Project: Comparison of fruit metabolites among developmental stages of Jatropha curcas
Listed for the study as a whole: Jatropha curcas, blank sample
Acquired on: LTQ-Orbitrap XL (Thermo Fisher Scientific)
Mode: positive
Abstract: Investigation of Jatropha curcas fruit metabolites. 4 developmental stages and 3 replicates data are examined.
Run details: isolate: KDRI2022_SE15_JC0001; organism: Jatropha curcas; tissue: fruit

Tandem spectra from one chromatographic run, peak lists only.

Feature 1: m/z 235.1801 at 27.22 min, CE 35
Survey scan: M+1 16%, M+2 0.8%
86.0554;100
87.1230;5
151.1215;1
166.0185;9

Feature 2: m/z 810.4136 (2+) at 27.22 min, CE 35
680.0598;51
680.9366;8
722.6572;12
736.5793;100
737.3906;16
788.5372;10
802.0562;26
1065.4138;8
1164.4402;18
1165.4604;14

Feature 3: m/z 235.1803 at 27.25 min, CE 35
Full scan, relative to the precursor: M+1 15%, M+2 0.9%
86.0364;100
87.0375;6
151.1407;1
166.0412;7
167.0800;1

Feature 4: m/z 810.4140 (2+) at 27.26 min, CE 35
666.0917;12
680.0955;51
681.0065;11
722.7158;16
736.5898;100
737.5639;26
788.1241;16
802.0941;24
1164.4871;18
1165.5087;13

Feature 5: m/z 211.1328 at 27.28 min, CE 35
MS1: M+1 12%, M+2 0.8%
81.0908;3
83.0923;3
94.9978;3
110.9699;9
147.0775;3
157.0839;3
175.1311;18
193.1030;100
194.1133;5

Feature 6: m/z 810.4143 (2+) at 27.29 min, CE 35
666.1251;12
680.1147;56
680.9523;10
723.0379;11
736.6619;100
737.5333;18
788.4156;19
802.2026;57
1164.4719;18
1165.5259;16

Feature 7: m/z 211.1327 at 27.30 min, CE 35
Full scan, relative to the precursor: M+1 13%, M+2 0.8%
81.0469;4
95.1230;2
111.0047;7
147.0713;2
157.1192;3
175.0939;17
176.1275;1
193.1153;100
194.1431;8

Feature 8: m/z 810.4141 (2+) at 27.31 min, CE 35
666.0279;26
680.0499;84
681.0428;18
722.5731;22
736.2824;90
737.0613;100
788.1397;26
801.7337;21
1164.4092;31
1165.5321;21

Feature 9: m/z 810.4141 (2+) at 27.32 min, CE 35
679.8613;25
680.5438;36
722.8070;13
736.6880;100
737.5312;15
788.6762;12
801.8786;39
802.5783;19
1164.4991;16
1165.4569;14

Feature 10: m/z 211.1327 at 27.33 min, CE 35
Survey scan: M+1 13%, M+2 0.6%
81.0024;3
83.0422;3
95.0048;2
111.0042;9
147.1101;3
157.0878;3
175.0876;18
176.2291;2
193.0565;100
194.0801;11

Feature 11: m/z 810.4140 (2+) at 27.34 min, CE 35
666.4969;15
679.8130;40
680.5977;51
723.1940;13
736.3728;100
737.0157;84
788.0254;28
801.7399;21
1164.4427;32
1165.4966;22

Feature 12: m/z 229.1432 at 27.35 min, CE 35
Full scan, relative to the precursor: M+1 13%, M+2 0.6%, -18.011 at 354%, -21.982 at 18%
211.1324;100

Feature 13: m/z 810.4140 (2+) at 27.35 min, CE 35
666.1171;18
679.8078;33
680.5048;48
723.0941;14
736.3661;51
737.0386;100
788.3828;24
802.0435;75
1164.4233;23
1165.4846;21

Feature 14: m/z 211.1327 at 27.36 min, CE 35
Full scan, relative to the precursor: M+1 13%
81.0856;3
95.0948;3
110.9797;8
147.0806;3
157.1074;3
175.1092;18
176.1288;1
193.0889;100
194.1313;10

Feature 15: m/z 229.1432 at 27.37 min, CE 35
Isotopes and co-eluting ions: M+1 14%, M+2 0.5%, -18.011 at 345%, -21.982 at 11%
211.1049;100

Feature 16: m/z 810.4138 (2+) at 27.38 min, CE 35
679.7852;30
680.4916;29
722.6359;14
736.5989;100
737.5313;22
787.8258;10
801.7183;11
1065.4767;8
1164.4102;19
1165.5083;12

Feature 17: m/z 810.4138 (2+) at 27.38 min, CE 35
666.1725;15
680.1063;55
722.7299;16
736.6689;100
737.5515;20
788.5318;12
801.8486;38
802.4965;25
1164.4618;18
1165.4623;16

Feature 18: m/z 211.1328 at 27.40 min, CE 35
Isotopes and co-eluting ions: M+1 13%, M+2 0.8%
81.0423;3
83.0711;4
95.1314;3
110.9147;8
133.1369;1
147.1613;2
157.1441;3
175.1304;17
193.1344;100
194.1140;9

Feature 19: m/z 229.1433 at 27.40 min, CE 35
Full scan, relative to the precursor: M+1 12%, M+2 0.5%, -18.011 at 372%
211.1185;100

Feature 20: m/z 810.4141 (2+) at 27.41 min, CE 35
665.8348;15
679.8662;48
680.5673;42
736.3814;100
737.1487;92
787.8966;19
788.7045;15
801.8727;23
1164.3949;32
1165.4684;18

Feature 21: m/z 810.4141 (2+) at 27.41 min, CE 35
666.1470;15
680.1348;53
681.0226;14
722.7276;14
736.7103;100
737.4897;17
788.2204;16
802.1179;55
1164.4507;16
1165.5046;17

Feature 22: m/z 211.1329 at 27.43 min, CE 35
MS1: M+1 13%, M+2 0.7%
81.0082;3
83.0025;3
95.0300;3
110.9489;9
147.1293;2
157.0645;3
175.1102;17
176.1832;1
193.0706;100
194.0950;7

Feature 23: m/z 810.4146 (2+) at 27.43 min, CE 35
666.0257;21
679.8173;44
680.5748;58
723.1255;14
736.3384;100
737.1035;94
788.0712;23
802.1713;20
1164.4583;32
1165.5210;16

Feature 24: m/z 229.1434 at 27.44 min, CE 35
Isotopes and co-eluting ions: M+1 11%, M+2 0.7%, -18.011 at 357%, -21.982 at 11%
211.1181;100

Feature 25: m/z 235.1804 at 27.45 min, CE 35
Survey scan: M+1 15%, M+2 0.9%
86.0841;100
151.0344;13
166.0881;92
221.1483;3

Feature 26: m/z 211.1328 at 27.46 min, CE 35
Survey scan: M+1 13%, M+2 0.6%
81.0770;4
83.0627;4
95.0311;2
110.9516;9
157.1875;4
175.0847;18
176.0669;2
193.0787;100
194.1265;11

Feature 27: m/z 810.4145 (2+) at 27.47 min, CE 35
666.0540;13
679.8244;29
680.5024;30
722.6347;12
736.5906;100
737.6747;17
788.1517;16
801.8519;15
1164.4735;19
1165.5469;13

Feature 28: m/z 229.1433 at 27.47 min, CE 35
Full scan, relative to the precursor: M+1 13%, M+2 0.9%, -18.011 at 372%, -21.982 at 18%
193.0991;1
211.0875;100

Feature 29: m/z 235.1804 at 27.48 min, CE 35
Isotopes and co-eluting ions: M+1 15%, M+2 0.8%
86.0827;100
87.0383;46
151.0513;11
166.0680;80
221.0469;3

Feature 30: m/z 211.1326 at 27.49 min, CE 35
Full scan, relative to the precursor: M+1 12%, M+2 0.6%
81.0811;3
83.0110;4
95.0796;3
110.9240;8
147.1091;2
157.1498;3
175.1055;17
176.1673;1
193.0845;100
194.1140;7

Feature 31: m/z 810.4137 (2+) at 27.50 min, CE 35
680.1010;79
681.0943;13
736.4245;100
737.0914;93
788.0538;23
801.8135;19
1065.4271;14
1164.5190;31
1165.5437;19
1221.5387;13

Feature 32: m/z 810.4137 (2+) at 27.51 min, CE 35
666.1701;12
679.8168;22
680.5416;38
736.7386;100
737.5273;19
788.2767;14
801.8098;26
802.4976;31
1164.4722;14
1165.4902;15

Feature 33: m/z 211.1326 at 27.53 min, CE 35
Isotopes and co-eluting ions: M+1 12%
81.0369;4
83.0280;3
95.0174;2
110.9523;7
157.1160;3
175.1207;17
176.1746;1
193.0695;100
194.1474;8

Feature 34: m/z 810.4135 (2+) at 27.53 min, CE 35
666.5313;13
679.8816;42
680.5623;40
736.3248;81
737.0319;100
788.1376;24
801.7510;38
802.5177;12
1164.3978;26
1165.4686;16

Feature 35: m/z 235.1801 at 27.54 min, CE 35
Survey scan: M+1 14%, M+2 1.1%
86.0644;100
87.0832;54
151.0950;13
166.0877;99
221.1461;3

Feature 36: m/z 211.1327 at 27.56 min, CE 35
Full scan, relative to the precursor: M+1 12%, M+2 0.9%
81.0479;4
83.0540;4
110.9469;8
147.1339;2
157.0908;4
175.1220;18
193.0910;100
194.1172;4

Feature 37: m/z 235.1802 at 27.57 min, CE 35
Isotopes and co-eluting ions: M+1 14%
86.0217;100
87.0636;6
151.1214;2
166.0713;10
167.2180;1

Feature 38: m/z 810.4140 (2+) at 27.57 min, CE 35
666.5457;14
680.1249;66
680.9148;11
736.3541;45
737.0495;100
788.1299;17
801.8110;44
802.5226;34
1164.4730;20
1165.4944;19

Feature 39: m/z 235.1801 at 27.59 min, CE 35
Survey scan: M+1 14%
86.0330;100
87.1208;6
151.1151;1
166.1341;10
167.1452;1

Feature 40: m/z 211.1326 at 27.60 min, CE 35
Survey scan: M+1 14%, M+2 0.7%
81.0715;4
95.0139;3
109.0987;1
111.0074;7
147.0840;2
157.0488;3
169.0467;1
175.1235;18
193.0941;100
194.0849;7

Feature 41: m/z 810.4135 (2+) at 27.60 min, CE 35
666.1693;14
680.1183;53
681.0526;12
736.6803;100
737.5148;19
788.5714;13
801.8531;38
802.4940;25
1164.4771;17
1165.5156;18

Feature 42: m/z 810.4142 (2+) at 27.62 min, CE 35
680.0678;90
681.0906;15
722.5959;21
736.3488;100
737.0673;92
788.0397;30
801.7380;25
1164.3916;32
1165.4969;23
1221.5474;14

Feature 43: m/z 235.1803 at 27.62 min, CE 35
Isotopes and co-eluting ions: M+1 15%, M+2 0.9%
86.0060;100
87.0635;5
151.0908;1
166.1026;9

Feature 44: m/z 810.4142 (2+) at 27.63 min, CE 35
680.0640;81
681.0665;20
722.6086;18
736.3766;100
737.1411;95
788.1772;26
801.7794;40
1065.5195;13
1164.4635;32
1165.5067;20

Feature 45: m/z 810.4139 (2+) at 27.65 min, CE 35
666.5750;15
679.8557;49
680.5270;38
722.6332;22
736.3710;100
737.1279;92
788.0855;26
801.7889;29
1164.4338;29
1165.5260;21

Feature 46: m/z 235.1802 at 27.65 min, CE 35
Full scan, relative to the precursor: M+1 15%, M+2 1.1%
86.0621;100
87.0828;5
151.0281;1
166.0631;10

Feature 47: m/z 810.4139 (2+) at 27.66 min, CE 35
679.7925;25
680.5303;27
722.3731;8
736.6398;100
737.4724;13
787.8368;10
788.6155;10
801.7819;24
1164.4380;16
1165.4292;12

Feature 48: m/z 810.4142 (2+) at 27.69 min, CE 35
679.8520;26
680.4667;32
723.0818;8
736.5910;100
737.5159;18
788.0717;14
801.7541;27
802.5020;9
1164.3647;17
1165.4849;11

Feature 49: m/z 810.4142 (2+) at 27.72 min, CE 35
666.0720;12
680.0654;49
681.1204;10
722.5947;11
736.5900;100
737.5614;17
788.5475;11
802.0897;29
1164.5110;19
1165.5090;10

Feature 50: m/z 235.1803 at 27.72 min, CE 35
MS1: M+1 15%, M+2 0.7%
86.0467;100
87.1242;6
151.1024;1
166.0455;9

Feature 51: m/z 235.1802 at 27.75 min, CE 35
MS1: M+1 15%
86.0154;100
87.0444;6
151.0197;1
166.0889;10

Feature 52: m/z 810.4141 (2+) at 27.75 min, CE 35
666.0743;20
679.8626;46
680.5247;40
736.3970;100
737.0502;87
788.0519;22
801.7924;46
1065.4730;13
1164.4929;29
1165.4944;21

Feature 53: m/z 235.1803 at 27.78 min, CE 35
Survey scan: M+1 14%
86.0537;100
87.0554;6
151.0893;1
166.1088;10
179.0794;1

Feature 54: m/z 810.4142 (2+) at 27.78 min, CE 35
666.0327;22
679.8528;49
680.5570;49
722.6406;24
736.3948;100
737.0424;91
787.8299;16
801.8098;44
1164.4847;30
1165.5049;20

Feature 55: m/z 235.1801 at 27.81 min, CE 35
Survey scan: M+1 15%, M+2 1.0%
86.0209;100
87.0947;6
151.0764;2
166.0325;9

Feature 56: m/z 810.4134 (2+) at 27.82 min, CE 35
666.0749;21
680.0378;72
681.0818;17
736.3820;100
737.0815;85
788.1196;22
793.3606;15
801.9115;53
1164.4761;27
1165.5161;20

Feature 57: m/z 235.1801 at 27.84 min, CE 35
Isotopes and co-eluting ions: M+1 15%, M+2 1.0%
86.0256;100
87.0516;5
151.1373;1
166.0952;9
167.1740;1

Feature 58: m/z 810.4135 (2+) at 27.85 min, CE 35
680.1081;77
681.1355;16
723.0458;17
736.3786;95
737.0616;100
788.1076;25
801.7831;47
1164.4263;30
1165.4663;20
1221.5697;15

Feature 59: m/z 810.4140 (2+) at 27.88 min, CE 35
666.0948;13
680.2111;52
723.0942;9
736.6022;100
737.5657;18
788.1927;16
801.9377;32
1065.4009;8
1164.5221;22
1165.5015;10

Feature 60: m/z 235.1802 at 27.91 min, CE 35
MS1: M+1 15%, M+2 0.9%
86.0463;100
151.0125;2
166.0391;8
167.0949;1
